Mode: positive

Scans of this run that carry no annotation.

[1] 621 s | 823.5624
803.545:21 803.875:17 804.572:21 819.219:27 819.561:33 820.097:41 820.609:25 821.247:18 821.587:30 823.563:100

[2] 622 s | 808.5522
789.549:23 804.203:38 804.549:62 804.869:25 805.212:25 805.570:31 805.883:19 806.575:25 806.882:18 808.556:100

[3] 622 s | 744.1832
725.833:7 726.469:5 740.174:27 740.505:100 740.840:68 740.996:6 741.174:40 741.503:23 741.825:6 742.178:5

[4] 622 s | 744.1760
115.075:7 325.216:8 725.844:10 726.161:7 740.173:30 740.507:100 740.839:93 741.173:44 741.513:35 744.165:30

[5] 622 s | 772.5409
504.094:21 575.363:22 726.159:22 768.857:50 769.196:30 769.524:100 769.623:26 769.938:24 770.194:28 770.535:46

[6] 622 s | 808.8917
272.181:17 438.283:17 749.512:21 805.204:23 805.349:19 805.579:30 806.549:22 806.602:17 807.072:17 808.889:100

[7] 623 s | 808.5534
789.199:18 803.882:13 804.201:9 804.560:16 804.880:22 805.225:17 805.389:9 806.561:18 806.885:12 808.549:100

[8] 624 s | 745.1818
215.143:4 725.823:7 726.171:5 741.172:14 741.503:7 741.844:4 742.172:7 742.537:6 743.170:5 745.177:100

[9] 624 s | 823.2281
591.884:5 664.429:5 803.901:8 819.227:7 819.550:11 820.096:17 820.883:6 821.294:6 821.576:8 823.227:100

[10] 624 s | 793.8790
600.976:9 769.180:11 774.529:29 775.202:14 789.531:16 789.573:17 789.876:100 790.205:38 791.531:9 793.882:58

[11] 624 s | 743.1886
99.049:5 467.297:5 725.829:9 726.178:6 739.829:10 740.169:80 740.506:81 740.839:100 741.173:47 741.512:15

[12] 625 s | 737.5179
99.081:60 247.828:53 272.179:49 438.286:78 467.305:55 496.834:55 734.522:61 735.155:100 735.488:70 735.843:52

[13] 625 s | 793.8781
740.178:22 774.530:18 774.864:22 789.535:24 789.871:62 790.200:36 790.541:18 790.884:23 792.172:16 793.876:100

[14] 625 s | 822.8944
446.285:13 759.850:15 818.563:14 819.221:28 819.603:40 819.912:17 820.136:22 820.587:21 821.080:17 822.894:100

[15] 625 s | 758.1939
117.091:58 315.190:34 563.373:53 583.419:39 754.872:76 755.179:55 755.519:100 755.853:52 756.037:60 756.184:34

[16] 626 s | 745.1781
725.484:5 725.510:5 725.828:13 740.522:4 741.180:5 741.839:5 743.191:4 743.481:5 743.538:5 745.175:100

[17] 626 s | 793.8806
436.977:10 745.527:13 756.194:10 764.109:10 774.181:11 774.523:13 789.545:17 789.867:46 790.202:11 793.879:100

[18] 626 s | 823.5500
117.091:9 255.158:8 325.230:10 699.324:6 746.636:6 803.879:6 819.597:9 820.105:11 821.576:7 823.558:100

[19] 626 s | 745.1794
117.089:3 389.254:3 725.507:3 725.827:5 741.059:4 741.172:3 741.518:4 743.248:5 743.525:5 745.177:100

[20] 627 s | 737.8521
101.097:77 267.847:63 325.226:76 402.751:55 409.265:70 467.300:63 719.510:58 734.826:72 735.169:100 735.507:61

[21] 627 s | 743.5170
380.240:14 679.441:13 725.822:13 739.514:20 739.827:13 740.172:52 740.508:100 740.845:60 741.170:40 743.517:13

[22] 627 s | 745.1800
496.334:2 505.329:2 725.495:4 725.834:4 726.153:2 737.501:2 741.166:4 743.176:2 743.544:3 745.178:100

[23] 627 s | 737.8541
267.182:43 305.871:51 360.249:42 409.264:46 409.763:57 554.373:44 734.512:47 734.825:50 735.179:95 735.496:100

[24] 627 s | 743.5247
273.185:12 735.520:13 737.853:14 740.174:84 740.238:15 740.503:84 740.844:100 741.175:33 741.520:17 743.522:27

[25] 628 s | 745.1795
206.145:2 344.906:1 679.459:2 725.823:3 737.497:2 741.516:3 743.190:4 743.522:6 743.571:2 745.178:100

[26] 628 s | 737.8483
380.246:78 408.257:63 438.287:81 467.313:66 506.339:56 525.350:74 734.535:53 735.507:52 735.833:71 736.169:100

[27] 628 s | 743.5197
117.086:17 182.974:15 740.172:76 740.509:99 740.618:22 740.842:100 740.988:19 741.173:52 741.513:24 743.528:16

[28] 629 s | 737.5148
99.079:100 247.834:48 306.207:59 467.306:62 496.835:99 525.363:58 563.378:61 621.403:48 735.172:73 735.495:82

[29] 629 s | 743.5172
81.035:19 389.259:19 524.851:21 735.513:19 740.170:96 740.237:19 740.510:100 740.842:90 741.174:84 743.524:28

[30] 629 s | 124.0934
107.059:100

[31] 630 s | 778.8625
725.497:19 759.516:16 760.521:12 774.526:44 774.864:91 775.198:100 775.532:35 776.023:14 776.562:16 778.861:66
